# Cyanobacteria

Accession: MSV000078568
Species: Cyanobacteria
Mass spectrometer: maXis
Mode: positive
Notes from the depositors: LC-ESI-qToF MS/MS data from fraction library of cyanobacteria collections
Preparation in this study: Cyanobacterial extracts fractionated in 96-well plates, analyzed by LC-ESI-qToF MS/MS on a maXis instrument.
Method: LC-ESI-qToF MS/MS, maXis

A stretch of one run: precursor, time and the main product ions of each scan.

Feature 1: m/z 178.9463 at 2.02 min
```text
| 101.003 | 100 |;
| 162.972 | 12 |;
| 137.010 | 10 |;
| 158.974 | 10 |;
| 100.077 | 9 |;
| 144.990 | 9 |;
| 102.998 | 8 |;
| 146.996 | 7 |;
| 136.941 | 7 |;
| 110.939 | 6 |;
| 175.038 | 5 |
```

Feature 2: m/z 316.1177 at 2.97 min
```text
| 316.115 | 100 |;
| 162.973 | 15 |;
| 178.049 | 12 |;
| 180.983 | 8 |;
| 122.059 | 8 |;
| 240.985 | 6 |;
| 314.218 | 6 |;
| 300.281 | 6 |;
| 162.054 | 5 |;
| 162.018 | 5 |;
| 208.100 | 5 |;
| 262.015 | 5 |;
| 126.101 | 5 |;
| 250.076 | 5 |;
| 250.102 | 5 |;
| 177.109 | 5 |;
| 205.082 | 5 |;
| 259.111 | 5 |;
| 231.046 | 4 |;
| 155.000 | 4 |;
| 237.922 | 4 |;
| 180.946 | 4 |
```

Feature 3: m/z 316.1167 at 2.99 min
```text
| 316.115 | 100 |;
| 178.047 | 14 |;
| 162.972 | 11 |;
| 240.986 | 8 |;
| 256.094 | 8 |;
| 241.069 | 7 |;
| 314.111 | 6 |;
| 247.991 | 5 |;
| 238.923 | 5 |;
| 118.092 | 5 |;
| 178.077 | 5 |;
| 237.010 | 5 |;
| 107.963 | 5 |;
| 220.112 | 5 |;
| 247.039 | 5 |;
| 238.188 | 5 |;
| 122.051 | 5 |;
| 239.090 | 5 |;
| 278.131 | 4 |;
| 296.026 | 4 |;
| 177.124 | 4 |;
| 187.153 | 4 |
```

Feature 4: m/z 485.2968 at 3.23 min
```text
| 470.293 | 100 |;
| 438.801 | 71 |;
| 206.132 | 65 |;
| 342.129 | 64 |;
| 385.880 | 59 |;
| 404.983 | 59 |;
| 449.307 | 58 |;
| 135.056 | 53 |;
| 285.123 | 53 |;
| 413.267 | 53 |;
| 162.970 | 51 |;
| 430.296 | 51 |;
| 210.083 | 50 |;
| 257.078 | 50 |;
| 281.098 | 50 |;
| 140.959 | 49 |;
| 414.252 | 49 |;
| 483.230 | 47 |;
| 219.027 | 46 |;
| 246.077 | 46 |;
| 338.271 | 45 |;
| 411.228 | 45 |
```

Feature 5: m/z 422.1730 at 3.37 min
```text
| 422.169 | 100 |;
| 149.015 | 4 |;
| 419.232 | 3 |;
| 146.164 | 3 |;
| 323.009 | 3 |;
| 420.280 | 3 |;
| 241.134 | 2 |;
| 313.205 | 2 |;
| 351.405 | 2 |;
| 332.874 | 2 |;
| 314.940 | 2 |;
| 345.238 | 2 |;
| 367.131 | 2 |;
| 379.909 | 2 |;
| 150.027 | 2 |;
| 223.145 | 2 |;
| 362.865 | 2 |;
| 420.240 | 2 |;
| 419.354 | 2 |;
| 261.165 | 2 |;
| 417.461 | 2 |;
| 282.945 | 2 |
```

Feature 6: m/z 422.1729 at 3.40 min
```text
| 422.171 | 100 |;
| 223.934 | 7 |;
| 246.082 | 6 |;
| 135.058 | 5 |;
| 312.357 | 5 |;
| 377.234 | 5 |;
| 357.863 | 5 |;
| 229.080 | 5 |;
| 308.909 | 5 |;
| 381.016 | 4 |;
| 420.191 | 4 |;
| 344.999 | 4 |;
| 310.910 | 4 |;
| 357.204 | 4 |;
| 386.190 | 4 |;
| 143.084 | 4 |;
| 357.983 | 4 |;
| 364.862 | 4 |;
| 67.074 | 4 |;
| 258.883 | 4 |;
| 339.102 | 4 |;
| 247.167 | 4 |
```

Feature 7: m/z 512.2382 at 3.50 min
```text
| 512.237 | 100 |;
| 510.222 | 43 |;
| 375.874 | 10 |;
| 474.283 | 10 |;
| 324.063 | 10 |;
| 509.147 | 10 |;
| 494.211 | 10 |;
| 432.180 | 9 |;
| 492.214 | 9 |;
| 363.214 | 9 |;
| 436.150 | 9 |;
| 358.798 | 9 |;
| 164.075 | 8 |;
| 242.927 | 8 |;
| 422.127 | 8 |;
| 174.034 | 8 |;
| 209.166 | 8 |;
| 312.168 | 8 |;
| 450.166 | 8 |;
| 471.158 | 8 |;
| 253.148 | 8 |;
| 317.199 | 8 |
```

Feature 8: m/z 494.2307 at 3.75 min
```text
| 494.225 | 100 |;
| 492.212 | 8 |;
| 474.238 | 3 |;
| 423.903 | 3 |;
| 358.880 | 3 |;
| 457.170 | 2 |;
| 370.686 | 2 |;
| 140.145 | 2 |;
| 454.913 | 2 |;
| 122.054 | 2 |;
| 275.169 | 2 |;
| 288.915 | 2 |;
| 453.874 | 2 |;
| 379.188 | 2 |;
| 435.974 | 2 |;
| 283.940 | 2 |;
| 354.838 | 2 |;
| 489.463 | 2 |;
| 325.037 | 2 |;
| 129.990 | 2 |;
| 416.384 | 2 |;
| 338.914 | 2 |
```

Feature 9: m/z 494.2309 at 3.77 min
```text
| 494.229 | 100 |;
| 492.206 | 4 |;
| 273.156 | 2 |;
| 398.906 | 2 |;
| 354.816 | 2 |;
| 246.123 | 2 |;
| 403.874 | 2 |;
| 200.051 | 2 |;
| 288.923 | 2 |;
| 379.200 | 2 |;
| 398.974 | 2 |;
| 395.214 | 1 |;
| 313.040 | 1 |;
| 326.896 | 1 |;
| 387.881 | 1 |;
| 331.308 | 1 |;
| 365.228 | 1 |;
| 474.330 | 1 |;
| 360.829 | 1 |;
| 491.245 | 1 |;
| 492.150 | 1 |;
| 226.950 | 1 |
```

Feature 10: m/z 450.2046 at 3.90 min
```text
| 450.202 | 100 |;
| 420.242 | 3 |;
| 292.905 | 2 |;
| 196.065 | 2 |;
| 375.199 | 1 |;
| 155.027 | 1 |;
| 397.071 | 1 |;
| 254.124 | 1 |;
| 406.851 | 1 |;
| 352.884 | 1 |;
| 432.507 | 1 |;
| 184.049 | 1 |;
| 295.195 | 1 |;
| 438.505 | 1 |;
| 95.048 | 1 |;
| 107.969 | 1 |;
| 143.144 | 1 |;
| 312.136 | 1 |;
| 349.166 | 1 |;
| 368.957 | 1 |;
| 409.501 | 1 |;
| 389.890 | 1 |
```

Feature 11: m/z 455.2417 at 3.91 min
```text
| 452.202 | 100 |;
| 453.203 | 47 |;
| 164.069 | 13 |;
| 200.054 | 11 |;
| 242.146 | 10 |;
| 408.246 | 9 |;
| 425.368 | 8 |;
| 450.193 | 8 |;
| 203.032 | 8 |;
| 421.007 | 8 |;
| 158.063 | 7 |;
| 137.061 | 7 |;
| 314.103 | 7 |;
| 420.191 | 7 |;
| 185.017 | 6 |;
| 370.878 | 6 |;
| 374.845 | 6 |;
| 453.265 | 6 |;
| 183.016 | 6 |;
| 193.161 | 6 |;
| 455.238 | 6 |;
| 422.231 | 6 |
```

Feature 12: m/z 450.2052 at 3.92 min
```text
| 450.203 | 100 |;
| 402.226 | 1 |
```

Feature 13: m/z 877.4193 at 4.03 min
```text
| 450.202 | 100 |;
| 452.200 | 49 |;
| 451.203 | 30 |;
| 453.204 | 8 |;
| 454.204 | 4 |;
| 419.751 | 4 |;
| 767.867 | 4 |;
| 392.855 | 4 |;
| 815.052 | 3 |;
| 665.718 | 3 |;
| 724.186 | 3 |;
| 780.065 | 3 |;
| 821.309 | 3 |;
| 226.953 | 3 |;
| 607.128 | 3 |;
| 512.787 | 3 |;
| 406.169 | 3 |;
| 340.129 | 3 |;
| 450.346 | 2 |
```

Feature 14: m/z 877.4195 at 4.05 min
```text
| 450.202 | 100 |;
| 452.200 | 49 |;
| 451.205 | 29 |;
| 453.200 | 11 |;
| 454.209 | 2 |;
| 392.729 | 1 |;
| 312.671 | 1 |;
| 455.043 | 1 |;
| 526.594 | 1 |;
| 411.962 | 1 |;
| 767.779 | 1 |;
| 414.924 | 1 |;
| 331.072 | 1 |
```

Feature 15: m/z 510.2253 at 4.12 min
```text
| 510.222 | 100 |;
| 492.212 | 32 |;
| 494.209 | 12 |;
| 336.061 | 11 |;
| 460.185 | 10 |;
| 508.190 | 8 |;
| 493.213 | 8 |;
| 327.049 | 7 |;
| 461.187 | 7 |;
| 338.057 | 6 |;
| 464.192 | 5 |;
| 478.196 | 5 |;
| 462.185 | 5 |;
| 260.091 | 5 |;
| 466.179 | 5 |;
| 295.056 | 4 |;
| 324.060 | 4 |;
| 215.052 | 4 |;
| 251.027 | 4 |;
| 326.061 | 4 |;
| 179.141 | 4 |;
| 495.209 | 3 |
```

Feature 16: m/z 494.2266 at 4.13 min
```text
| 494.224 | 100 |;
| 492.211 | 76 |;
| 478.238 | 39 |;
| 368.900 | 10 |;
| 288.920 | 9 |;
| 458.257 | 9 |;
| 466.233 | 9 |;
| 228.927 | 9 |;
| 336.903 | 9 |;
| 480.224 | 9 |;
| 318.085 | 9 |;
| 112.120 | 8 |;
| 203.032 | 8 |;
| 315.091 | 8 |;
| 247.161 | 8 |;
| 222.911 | 8 |;
| 186.052 | 7 |;
| 239.117 | 7 |;
| 304.114 | 7 |;
| 316.094 | 7 |;
| 185.033 | 7 |;
| 293.365 | 7 |
```

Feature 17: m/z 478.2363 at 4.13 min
```text
| 478.233 | 100 |;
| 288.054 | 9 |;
| 476.256 | 9 |;
| 337.005 | 7 |;
| 396.988 | 7 |;
| 459.139 | 7 |;
| 401.003 | 6 |;
| 227.073 | 6 |;
| 278.142 | 6 |;
| 280.937 | 6 |;
| 379.867 | 6 |;
| 475.336 | 6 |;
| 334.871 | 6 |
```

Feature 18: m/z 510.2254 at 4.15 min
```text
| 510.223 | 100 |;
| 492.214 | 18 |;
| 336.061 | 12 |;
| 295.058 | 10 |;
| 494.212 | 9 |;
| 460.184 | 8 |;
| 508.187 | 8 |;
| 493.214 | 6 |;
| 461.191 | 5 |;
| 327.050 | 4 |;
| 478.204 | 4 |;
| 260.089 | 4 |;
| 251.032 | 3 |;
| 200.065 | 3 |;
| 495.207 | 2 |;
| 294.053 | 2 |;
| 350.077 | 2 |;
| 248.091 | 2 |;
| 297.059 | 2 |;
| 462.191 | 2 |;
| 408.121 | 2 |;
| 232.050 | 2 |
```

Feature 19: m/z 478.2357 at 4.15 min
```text
| 478.235 | 100 |;
| 278.208 | 3 |;
| 434.227 | 2 |;
| 339.091 | 2 |;
| 446.502 | 2 |;
| 436.910 | 2 |;
| 430.147 | 2 |;
| 350.015 | 2 |;
| 355.210 | 2 |;
| 471.876 | 2 |;
| 437.023 | 2 |;
| 264.949 | 1 |;
| 302.088 | 1 |;
| 321.906 | 1 |;
| 401.183 | 1 |;
| 211.149 | 1 |;
| 412.164 | 1 |;
| 245.085 | 1 |;
| 162.937 | 1 |;
| 298.098 | 1 |;
| 419.845 | 1 |;
| 288.926 | 1 |
```

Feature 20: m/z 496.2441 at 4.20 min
```text
| 496.244 | 100 |;
| 494.223 | 40 |;
| 493.216 | 8 |;
| 478.237 | 5 |;
| 289.925 | 4 |;
| 416.970 | 4 |;
| 407.880 | 3 |;
| 448.755 | 3 |;
| 393.700 | 3 |;
| 387.881 | 3 |;
| 415.760 | 3 |;
| 479.235 | 3 |;
| 226.956 | 3 |;
| 482.226 | 3 |;
| 237.084 | 2 |;
| 458.159 | 2 |;
| 376.824 | 2 |;
| 385.876 | 2 |;
| 420.081 | 2 |;
| 445.199 | 2 |;
| 398.048 | 2 |;
| 475.198 | 2 |
```

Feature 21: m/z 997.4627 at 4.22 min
```text
| 510.223 | 100 |;
| 336.057 | 27 |;
| 511.233 | 26 |;
| 512.218 | 25 |;
| 513.219 | 13 |;
| 480.191 | 12 |;
| 514.230 | 12 |;
| 492.216 | 11 |;
| 460.191 | 10 |;
| 214.097 | 10 |;
| 200.959 | 9 |;
| 217.069 | 9 |;
| 464.179 | 9 |;
| 774.090 | 9 |;
| 251.035 | 9 |;
| 876.796 | 9 |;
| 805.613 | 8 |;
| 151.053 | 8 |;
| 295.053 | 8 |;
| 948.079 | 8 |;
| 350.084 | 8 |;
| 144.057 | 8 |
```

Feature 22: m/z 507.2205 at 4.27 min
```text
| 336.062 | 100 |;
| 493.219 | 39 |;
| 437.193 | 38 |;
| 295.056 | 37 |;
| 260.084 | 35 |;
| 462.200 | 30 |;
| 251.033 | 25 |;
| 214.081 | 22 |;
| 460.181 | 21 |;
| 492.215 | 20 |;
| 163.064 | 19 |;
| 245.905 | 19 |;
| 286.015 | 18 |;
| 297.051 | 18 |;
| 164.095 | 18 |;
| 230.079 | 17 |;
| 158.023 | 17 |;
| 241.038 | 17 |;
| 193.997 | 16 |;
| 362.077 | 16 |;
| 200.071 | 16 |;
| 252.041 | 16 |
```

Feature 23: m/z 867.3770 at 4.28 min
```text
| 453.167 | 100 |;
| 450.204 | 28 |;
| 454.173 | 27 |;
| 455.169 | 14 |;
| 452.203 | 10 |;
| 512.210 | 9 |;
| 720.073 | 7 |;
| 452.735 | 7 |;
| 741.730 | 7 |;
| 449.146 | 7 |;
| 744.752 | 7 |;
| 746.171 | 7 |;
| 451.197 | 7 |;
| 678.680 | 7 |;
| 341.871 | 6 |;
| 532.208 | 6 |;
| 616.793 | 6 |;
| 241.140 | 6 |;
| 511.221 | 6 |;
| 544.779 | 6 |;
| 437.193 | 6 |;
| 454.217 | 6 |
```

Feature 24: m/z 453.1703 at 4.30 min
```text
| 453.169 | 100 |;
| 218.058 | 77 |;
| 222.162 | 62 |;
| 450.201 | 46 |;
| 179.144 | 42 |;
| 439.213 | 33 |;
| 451.205 | 33 |;
| 164.071 | 19 |;
| 183.021 | 19 |;
| 221.154 | 15 |;
| 200.048 | 15 |;
| 424.223 | 13 |;
| 201.030 | 11 |;
| 137.059 | 10 |;
| 422.208 | 9 |;
| 155.025 | 9 |;
| 223.166 | 9 |;
| 402.229 | 8 |;
| 162.141 | 8 |;
| 124.052 | 8 |;
| 165.056 | 6 |;
| 440.214 | 6 |
```

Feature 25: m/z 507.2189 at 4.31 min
```text
| 336.060 | 100 |;
| 492.210 | 63 |;
| 295.057 | 54 |;
| 260.089 | 49 |;
| 230.080 | 40 |;
| 462.201 | 39 |;
| 493.217 | 32 |;
| 251.031 | 29 |;
| 389.115 | 22 |;
| 426.079 | 22 |;
| 215.052 | 21 |;
| 478.195 | 21 |;
| 350.070 | 20 |;
| 240.038 | 19 |;
| 327.051 | 19 |;
| 232.057 | 17 |;
| 214.081 | 17 |;
| 384.221 | 16 |;
| 291.035 | 16 |;
| 241.057 | 15 |;
| 294.116 | 15 |;
| 275.163 | 15 |
```

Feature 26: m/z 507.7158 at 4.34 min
```text
| 336.061 | 100 |;
| 492.213 | 77 |;
| 460.187 | 48 |;
| 295.060 | 44 |;
| 260.090 | 34 |;
| 280.033 | 26 |;
| 478.198 | 21 |;
| 338.055 | 20 |;
| 461.197 | 19 |;
| 294.057 | 19 |;
| 462.211 | 17 |;
| 493.219 | 17 |;
| 230.055 | 16 |;
| 318.043 | 15 |;
| 479.254 | 15 |;
| 158.065 | 14 |;
| 231.085 | 14 |;
| 378.193 | 14 |;
| 321.049 | 14 |;
| 479.202 | 14 |;
| 252.032 | 13 |;
| 284.079 | 13 |
```

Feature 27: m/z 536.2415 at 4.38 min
```text
| 536.238 | 100 |;
| 242.939 | 10 |;
| 457.822 | 9 |;
| 226.950 | 8 |;
| 310.805 | 8 |;
| 440.242 | 8 |;
| 516.245 | 8 |;
| 260.041 | 7 |;
| 450.193 | 7 |;
| 499.075 | 7 |;
| 261.143 | 7 |;
| 263.125 | 7 |;
| 479.210 | 7 |;
| 263.942 | 7 |;
| 293.143 | 7 |;
| 406.868 | 7 |;
| 308.860 | 7 |;
| 423.855 | 7 |;
| 456.894 | 7 |;
| 288.084 | 6 |;
| 458.802 | 6 |;
| 528.111 | 6 |
```

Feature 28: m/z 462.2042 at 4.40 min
```text
| 462.203 | 100 |;
| 348.412 | 3 |;
| 360.976 | 3 |;
| 215.086 | 3 |;
| 412.204 | 3 |;
| 190.160 | 2 |;
| 316.929 | 2 |;
| 254.877 | 2 |;
| 379.852 | 2 |;
| 304.184 | 2 |;
| 427.230 | 2 |;
| 199.073 | 2 |;
| 394.217 | 2 |;
| 207.102 | 2 |;
| 266.068 | 2 |;
| 302.877 | 2 |;
| 180.096 | 2 |;
| 220.053 | 2 |;
| 194.924 | 2 |;
| 309.819 | 2 |;
| 418.883 | 2 |;
| 453.311 | 2 |
```

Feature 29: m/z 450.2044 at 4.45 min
```text
| 450.200 | 100 |;
| 372.878 | 4 |;
| 290.281 | 3 |;
| 378.890 | 3 |;
| 384.376 | 3 |;
| 391.699 | 3 |;
| 371.380 | 3 |;
| 411.998 | 2 |;
| 352.868 | 2 |;
| 388.904 | 2 |;
| 392.074 | 2 |;
| 374.132 | 2 |;
| 367.906 | 2 |;
| 232.048 | 2 |;
| 264.900 | 2 |;
| 127.036 | 2 |;
| 422.793 | 2 |;
| 350.886 | 2 |;
| 357.223 | 2 |;
| 321.238 | 2 |;
| 368.953 | 2 |;
| 407.891 | 2 |
```

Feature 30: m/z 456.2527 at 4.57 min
```text
| 424.222 | 100 |;
| 456.252 | 48 |;
| 425.228 | 44 |;
| 426.218 | 41 |;
| 218.062 | 22 |;
| 422.205 | 20 |;
| 220.058 | 18 |;
| 179.142 | 15 |;
| 183.017 | 14 |;
| 164.068 | 13 |;
| 155.033 | 12 |;
| 202.051 | 11 |;
| 454.170 | 11 |;
| 222.155 | 11 |;
| 122.105 | 10 |;
| 423.277 | 10 |;
| 454.199 | 9 |;
| 355.394 | 9 |;
| 314.110 | 8 |;
| 395.190 | 8 |;
| 163.148 | 8 |;
| 172.056 | 8 |
```

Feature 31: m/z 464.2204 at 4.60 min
```text
| 464.217 | 100 |;
| 462.199 | 2 |;
| 447.326 | 2 |;
| 462.256 | 1 |;
| 457.890 | 1 |;
| 375.022 | 1 |;
| 327.198 | 1 |;
| 337.031 | 1 |;
| 423.142 | 1 |;
| 153.998 | 1 |;
| 380.185 | 1 |;
| 240.038 | 1 |;
| 462.147 | 1 |;
| 235.127 | 1 |;
| 356.874 | 1 |;
| 456.950 | 1 |;
| 319.148 | 1 |;
| 372.863 | 1 |;
| 247.095 | 1 |;
| 301.206 | 1 |;
| 311.008 | 1 |;
| 384.790 | 1 |
```

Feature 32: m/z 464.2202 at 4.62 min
```text
| 464.218 | 100 |;
| 462.206 | 1 |;
| 420.423 | 1 |;
| 331.909 | 1 |;
| 394.007 | 1 |;
| 172.951 | 1 |;
| 305.167 | 1 |;
| 337.166 | 1 |;
| 430.233 | 1 |;
| 442.804 | 1 |;
| 459.890 | 1 |;
| 258.122 | 1 |;
| 350.149 | 1 |;
| 214.919 | 1 |;
| 306.915 | 1 |;
| 319.741 | 1 |;
| 217.131 | 1 |;
| 374.047 | 1 |;
| 428.233 | 1 |;
| 417.840 | 1 |;
| 281.040 | 1 |;
| 402.012 | 1 |
```

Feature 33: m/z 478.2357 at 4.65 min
```text
| 478.233 | 100 |;
| 476.217 | 9 |;
| 446.342 | 1 |;
| 375.982 | 1 |;
| 146.018 | 1 |;
| 328.661 | 1 |;
| 450.240 | 1 |;
| 387.861 | 1 |;
| 445.930 | 1 |;
| 381.203 | 1 |;
| 416.824 | 1 |;
| 360.885 | 1 |;
| 397.250 | 1 |;
| 407.325 | 1 |;
| 444.372 | 1 |;
| 298.909 | 1 |;
| 455.067 | 1 |;
| 475.296 | 1 |;
| 218.164 | 1 |;
| 335.221 | 1 |;
| 475.462 | 1 |;
| 475.202 | 1 |
```

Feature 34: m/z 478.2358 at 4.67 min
```text
| 478.235 | 100 |;
| 476.219 | 11 |;
| 329.170 | 1 |;
| 398.914 | 1 |;
| 362.445 | 1 |;
| 400.036 | 1 |;
| 182.021 | 1 |;
| 401.187 | 1 |;
| 302.894 | 1 |;
| 432.098 | 1 |;
| 185.944 | 1 |;
| 414.953 | 1 |;
| 406.009 | 1 |;
| 460.228 | 1 |;
| 240.946 | 1 |;
| 220.056 | 1 |;
| 475.840 | 1 |;
| 365.167 | 1 |;
| 476.292 | 1 |;
| 305.226 | 1 |;
| 386.436 | 1 |;
| 257.068 | 1 |
```

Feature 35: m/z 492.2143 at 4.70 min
```text
| 492.213 | 100 |;
| 490.274 | 8 |;
| 362.070 | 7 |;
| 478.239 | 7 |;
| 288.922 | 6 |;
| 314.105 | 6 |;
| 316.094 | 5 |;
| 158.972 | 5 |;
| 261.873 | 5 |;
| 449.088 | 5 |;
| 175.125 | 4 |;
| 400.032 | 4 |;
| 469.652 | 4 |;
| 366.869 | 4 |;
| 447.878 | 4 |;
| 246.067 | 4 |;
| 282.203 | 4 |;
| 376.086 | 4 |;
| 383.039 | 4 |;
| 462.245 | 4 |;
| 377.853 | 4 |;
| 457.184 | 4 |
```

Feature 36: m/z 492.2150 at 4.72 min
```text
| 492.211 | 100 |;
| 288.919 | 7 |;
| 490.277 | 5 |;
| 490.238 | 4 |;
| 184.024 | 4 |;
| 444.346 | 3 |;
| 287.082 | 3 |;
| 351.905 | 3 |;
| 375.211 | 3 |;
| 478.224 | 3 |;
| 478.257 | 3 |;
| 482.213 | 3 |;
| 278.212 | 3 |;
| 305.108 | 3 |;
| 312.097 | 3 |;
| 315.100 | 3 |;
| 143.141 | 3 |;
| 183.156 | 3 |;
| 220.930 | 3 |;
| 280.174 | 3 |;
| 137.052 | 2 |;
| 301.133 | 2 |
```

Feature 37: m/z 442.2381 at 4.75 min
```text
| 410.209 | 100 |;
| 412.206 | 33 |;
| 411.213 | 25 |;
| 442.234 | 20 |;
| 200.047 | 9 |;
| 218.056 | 8 |;
| 164.069 | 7 |;
| 183.019 | 5 |;
| 413.209 | 5 |;
| 185.016 | 4 |;
| 314.117 | 3 |;
| 201.032 | 3 |;
| 220.055 | 3 |;
| 136.074 | 3 |;
| 356.225 | 3 |;
| 219.061 | 3 |;
| 156.033 | 2 |;
| 108.081 | 2 |;
| 146.057 | 2 |;
| 172.049 | 2 |;
| 203.024 | 2 |;
| 137.061 | 2 |
```

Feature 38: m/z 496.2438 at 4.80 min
```text
| 496.242 | 100 |;
| 494.210 | 70 |;
| 493.220 | 19 |;
| 479.231 | 9 |;
| 478.230 | 7 |;
| 382.891 | 7 |;
| 279.199 | 6 |;
| 135.081 | 6 |;
| 424.888 | 5 |;
| 165.014 | 5 |;
| 417.210 | 5 |;
| 258.999 | 5 |;
| 293.934 | 5 |;
| 368.094 | 5 |;
| 390.869 | 5 |;
| 131.104 | 5 |;
| 235.130 | 5 |;
| 428.197 | 5 |;
| 448.110 | 5 |;
| 481.239 | 5 |;
| 359.348 | 5 |;
| 394.810 | 5 |
```

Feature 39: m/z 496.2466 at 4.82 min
```text
| 496.243 | 100 |;
| 494.215 | 33 |;
| 226.956 | 9 |;
| 478.237 | 7 |;
| 301.181 | 6 |;
| 479.228 | 6 |;
| 140.147 | 6 |;
| 399.862 | 6 |;
| 441.419 | 5 |;
| 233.941 | 5 |;
| 450.257 | 5 |;
| 480.224 | 5 |;
| 371.876 | 5 |;
| 415.870 | 5 |;
| 224.086 | 5 |;
| 270.190 | 5 |;
| 286.176 | 5 |;
| 349.122 | 4 |;
| 235.139 | 4 |;
| 341.945 | 4 |;
| 362.922 | 4 |;
| 364.973 | 4 |
```

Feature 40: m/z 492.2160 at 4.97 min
```text
| 492.210 | 100 |;
| 288.924 | 62 |;
| 490.160 | 41 |;
| 133.080 | 35 |;
| 331.289 | 34 |;
| 226.953 | 33 |;
| 288.087 | 31 |;
| 458.239 | 30 |;
| 376.855 | 30 |;
| 284.874 | 28 |;
| 238.991 | 28 |;
| 408.366 | 28 |;
| 413.288 | 27 |;
| 414.831 | 26 |;
| 478.220 | 26 |;
| 147.042 | 25 |;
| 287.021 | 25 |;
| 259.069 | 25 |;
| 456.231 | 25 |;
| 490.226 | 25 |;
| 252.009 | 23 |;
| 278.211 | 23 |
```

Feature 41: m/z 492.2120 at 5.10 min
```text
| 492.208 | 100 |;
| 478.231 | 65 |;
| 279.223 | 50 |;
| 239.009 | 45 |;
| 309.119 | 45 |;
| 280.897 | 44 |;
| 289.928 | 41 |;
| 360.133 | 41 |;
| 418.251 | 39 |;
| 278.208 | 38 |;
| 300.198 | 38 |;
| 137.059 | 38 |;
| 314.101 | 38 |;
| 358.850 | 38 |;
| 478.274 | 38 |;
| 192.155 | 36 |;
| 330.200 | 36 |;
| 422.192 | 36 |;
| 425.211 | 36 |;
| 388.857 | 35 |;
| 440.783 | 35 |;
| 341.271 | 34 |
```

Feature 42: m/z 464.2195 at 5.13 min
```text
| 464.217 | 100 |;
| 242.970 | 8 |;
| 369.863 | 8 |;
| 462.242 | 8 |;
| 449.146 | 7 |;
| 329.242 | 7 |;
| 276.945 | 7 |;
| 430.857 | 7 |;
| 296.876 | 7 |;
| 411.247 | 7 |;
| 251.097 | 7 |;
| 360.881 | 7 |;
| 134.092 | 6 |;
| 279.165 | 6 |;
| 300.905 | 6 |;
| 355.183 | 6 |;
| 384.227 | 6 |;
| 165.054 | 6 |;
| 206.996 | 6 |;
| 417.413 | 6 |;
| 376.897 | 6 |;
| 392.937 | 6 |
```

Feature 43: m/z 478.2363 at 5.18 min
```text
| 478.235 | 100 |;
| 476.218 | 7 |;
| 442.253 | 1 |
```

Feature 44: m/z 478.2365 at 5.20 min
```text
| 478.235 | 100 |;
| 476.217 | 9 |;
| 442.258 | 1 |
```

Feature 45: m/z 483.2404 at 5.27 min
```text
| 480.231 | 100 |;
| 481.235 | 68 |;
| 432.151 | 6 |;
| 289.871 | 5 |;
| 293.136 | 5 |;
| 279.182 | 5 |;
| 475.228 | 5 |;
| 325.903 | 5 |;
| 447.806 | 5 |;
| 197.120 | 4 |;
| 216.152 | 4 |;
| 442.255 | 4 |;
| 136.073 | 4 |;
| 387.927 | 4 |;
| 478.223 | 4 |;
| 407.161 | 4 |;
| 464.207 | 4 |;
| 463.212 | 4 |;
| 443.250 | 3 |;
| 462.213 | 3 |
```

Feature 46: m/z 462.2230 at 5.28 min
```text
| 460.224 | 100 |;
| 462.218 | 55 |;
| 414.219 | 14 |;
| 155.026 | 13 |;
| 427.224 | 12 |;
| 279.193 | 10 |;
| 157.020 | 10 |;
| 240.199 | 6 |;
| 426.222 | 6 |;
| 423.986 | 6 |;
| 426.258 | 6 |;
| 156.038 | 6 |;
| 220.057 | 5 |;
| 91.057 | 4 |;
| 371.251 | 4 |;
| 378.244 | 4 |;
| 400.876 | 4 |;
| 416.216 | 4 |;
| 165.075 | 4 |;
| 189.162 | 4 |;
| 280.201 | 4 |;
| 324.862 | 4 |
```

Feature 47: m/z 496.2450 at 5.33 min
```text
| 496.243 | 100 |;
| 494.206 | 45 |;
| 478.231 | 8 |;
| 280.027 | 4 |;
| 359.012 | 3 |;
| 240.917 | 3 |;
| 348.872 | 3 |;
| 479.230 | 3 |;
| 467.195 | 3 |;
| 316.925 | 3 |;
| 230.048 | 2 |;
| 359.895 | 2 |;
| 466.206 | 2 |;
| 493.216 | 2 |;
| 210.114 | 2 |;
| 221.925 | 2 |;
| 242.049 | 2 |;
| 410.170 | 2 |;
| 422.224 | 2 |;
| 494.560 | 2 |;
| 339.138 | 2 |;
| 220.936 | 2 |
```

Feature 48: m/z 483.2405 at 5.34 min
```text
| 480.231 | 100 |;
| 481.231 | 65 |;
| 480.352 | 7 |;
| 483.242 | 5 |;
| 242.889 | 5 |;
| 166.063 | 4 |;
| 284.914 | 4 |;
| 175.130 | 4 |;
| 136.079 | 4 |;
| 291.000 | 4 |;
| 306.852 | 4 |;
| 315.114 | 3 |;
| 365.181 | 3 |;
| 451.223 | 3 |;
| 396.008 | 3 |;
| 458.252 | 3 |;
| 459.744 | 3 |;
| 481.142 | 3 |
```

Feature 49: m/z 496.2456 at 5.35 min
```text
| 496.243 | 100 |;
| 494.208 | 72 |;
| 478.235 | 8 |;
| 479.237 | 7 |;
| 226.950 | 5 |;
| 120.991 | 4 |;
| 262.921 | 4 |;
| 268.120 | 4 |;
| 439.982 | 4 |;
| 380.861 | 4 |;
| 471.967 | 4 |;
| 379.034 | 4 |;
| 297.048 | 3 |;
| 492.989 | 3 |;
| 450.793 | 3 |;
| 443.262 | 3 |;
| 448.228 | 3 |;
| 473.538 | 3 |;
| 352.085 | 3 |;
| 226.042 | 3 |;
| 226.983 | 3 |;
| 356.104 | 3 |
```

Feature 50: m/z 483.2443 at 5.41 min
```text
| 480.231 | 100 |;
| 481.233 | 63 |;
| 479.242 | 4 |;
| 483.238 | 3 |;
| 480.305 | 3 |;
| 370.201 | 3 |;
| 366.876 | 3 |;
| 423.420 | 3 |;
| 201.046 | 2 |;
| 442.246 | 2 |;
| 457.260 | 2 |;
| 366.122 | 2 |;
| 480.030 | 2 |;
| 451.237 | 2 |;
| 391.216 | 2 |;
| 420.803 | 2 |;
| 481.394 | 2 |
```

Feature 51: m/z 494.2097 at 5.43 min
```text
| 494.207 | 100 |;
| 492.230 | 34 |;
| 478.235 | 14 |;
| 491.239 | 13 |;
| 226.950 | 9 |;
| 294.880 | 6 |;
| 214.919 | 5 |;
| 288.927 | 5 |;
| 417.885 | 5 |;
| 480.229 | 5 |;
| 443.194 | 4 |;
| 490.241 | 4 |;
| 430.841 | 4 |;
| 220.926 | 4 |;
| 363.010 | 4 |;
| 360.149 | 4 |;
| 367.140 | 4 |;
| 475.731 | 4 |;
| 347.146 | 4 |;
| 460.275 | 4 |;
| 461.304 | 4 |;
| 459.139 | 4 |
```

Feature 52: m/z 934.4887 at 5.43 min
```text
| 478.234 | 100 |;
| 479.239 | 60 |;
| 480.232 | 45 |;
| 481.233 | 21 |;
| 834.699 | 9 |;
| 490.244 | 9 |;
| 829.108 | 8 |;
| 301.178 | 8 |;
| 478.388 | 7 |;
| 479.860 | 7 |;
| 609.775 | 7 |;
| 758.405 | 7 |;
| 883.735 | 7 |;
| 219.000 | 6 |;
| 338.304 | 6 |;
| 593.126 | 6 |;
| 475.823 | 6 |;
| 482.228 | 5 |
```

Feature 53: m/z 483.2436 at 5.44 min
```text
| 480.232 | 100 |;
| 481.235 | 66 |;
| 480.302 | 5 |;
| 472.654 | 3 |;
| 483.239 | 3 |;
| 479.216 | 2 |;
| 280.957 | 2 |;
| 476.735 | 2 |;
| 331.007 | 2 |;
| 424.227 | 2 |;
| 205.099 | 2 |;
| 411.986 | 2 |;
| 345.095 | 2 |;
| 402.448 | 2 |;
| 478.766 | 2 |;
| 397.131 | 2 |;
| 459.724 | 2 |;
| 481.688 | 2 |;
| 353.887 | 2 |;
| 444.263 | 2 |;
| 480.511 | 2 |;
| 481.083 | 2 |
```

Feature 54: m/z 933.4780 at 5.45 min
```text
| 478.233 | 100 |;
| 479.233 | 36 |;
| 480.230 | 32 |;
| 481.232 | 11 |;
| 426.834 | 5 |;
| 358.149 | 5 |;
| 688.771 | 5 |;
| 223.887 | 5 |;
| 462.232 | 4 |;
| 520.967 | 4 |;
| 483.240 | 4 |;
| 706.301 | 4 |;
| 186.821 | 4 |;
| 443.084 | 4 |;
| 826.947 | 4 |;
| 701.680 | 4 |;
| 442.959 | 3 |;
| 694.644 | 3 |
```

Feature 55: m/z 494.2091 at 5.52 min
```text
| 494.208 | 100 |;
| 492.212 | 14 |;
| 281.120 | 7 |;
| 380.146 | 6 |;
| 292.305 | 6 |;
| 207.021 | 6 |;
| 324.170 | 6 |;
| 463.255 | 5 |;
| 478.228 | 5 |
```

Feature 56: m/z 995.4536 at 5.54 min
```text
| 540.204 | 100 |;
| 478.232 | 63 |;
| 494.197 | 35 |;
| 438.172 | 31 |;
| 542.202 | 30 |;
| 432.196 | 24 |;
| 541.208 | 22 |;
| 496.195 | 17 |;
| 439.174 | 15 |;
| 456.182 | 13 |;
| 440.170 | 11 |;
| 495.200 | 11 |;
| 543.202 | 11 |;
| 434.197 | 9 |;
| 410.173 | 9 |;
| 433.203 | 8 |;
| 479.226 | 6 |;
| 546.215 | 5 |;
| 386.173 | 5 |;
| 392.208 | 5 |;
| 330.149 | 4 |;
| 442.171 | 4 |
```

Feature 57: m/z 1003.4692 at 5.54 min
```text
| 478.233 | 100 |;
| 480.229 | 40 |;
| 479.234 | 31 |;
| 546.220 | 10 |;
| 481.232 | 10 |;
| 542.197 | 8 |;
| 548.212 | 4 |;
| 543.201 | 3 |;
| 547.218 | 2 |;
| 541.198 | 2 |;
| 482.238 | 2 |;
| 426.217 | 2 |;
| 333.670 | 1 |;
| 478.893 | 1 |;
| 544.201 | 1 |;
| 420.195 | 1 |;
| 440.161 | 1 |;
| 478.105 | 1 |;
| 478.411 | 1 |;
| 370.166 | 1 |;
| 437.222 | 1 |;
| 486.189 | 1 |
```

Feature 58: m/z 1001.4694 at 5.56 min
```text
| 478.232 | 100 |;
| 480.230 | 35 |;
| 479.235 | 26 |;
| 542.200 | 12 |;
| 481.232 | 10 |;
| 540.197 | 9 |;
| 546.219 | 7 |;
| 438.169 | 6 |;
| 440.166 | 6 |;
| 541.204 | 5 |;
| 441.182 | 5 |;
| 432.198 | 5 |;
| 494.198 | 4 |;
| 496.190 | 4 |;
| 434.198 | 4 |;
| 439.177 | 3 |;
| 458.174 | 3 |;
| 548.213 | 3 |;
| 498.199 | 3 |;
| 482.235 | 3 |;
| 543.201 | 3 |;
| 456.177 | 3 |
```

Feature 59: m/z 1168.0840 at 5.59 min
```text
| 711.647 | 100 |;
| 456.134 | 89 |;
| 483.087 | 75 |;
| 710.649 | 67 |;
| 712.653 | 64 |;
| 424.115 | 62 |;
| 484.087 | 57 |;
| 515.042 | 57 |;
| 711.145 | 57 |;
| 510.041 | 55 |;
| 513.046 | 54 |;
| 713.147 | 52 |;
| 484.585 | 49 |;
| 458.125 | 48 |;
| 483.589 | 44 |;
| 712.149 | 38 |;
| 420.167 | 35 |;
| 713.648 | 30 |;
| 455.131 | 26 |;
| 426.114 | 26 |;
| 512.038 | 24 |;
| 714.145 | 22 |
```

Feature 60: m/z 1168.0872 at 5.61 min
```text
| 482.965 | 100 |;
| 456.019 | 68 |;
| 710.472 | 63 |;
| 483.964 | 63 |;
| 711.971 | 61 |;
| 483.466 | 54 |;
| 711.473 | 52 |;
| 484.463 | 49 |;
| 424.010 | 49 |;
| 514.910 | 48 |;
| 512.916 | 45 |;
| 509.912 | 42 |;
| 712.466 | 38 |;
| 458.018 | 35 |;
| 713.970 | 33 |;
| 710.976 | 30 |;
| 420.062 | 29 |;
| 455.011 | 26 |;
| 426.004 | 26 |;
| 712.974 | 26 |;
| 484.962 | 23 |;
| 421.060 | 21 |
```
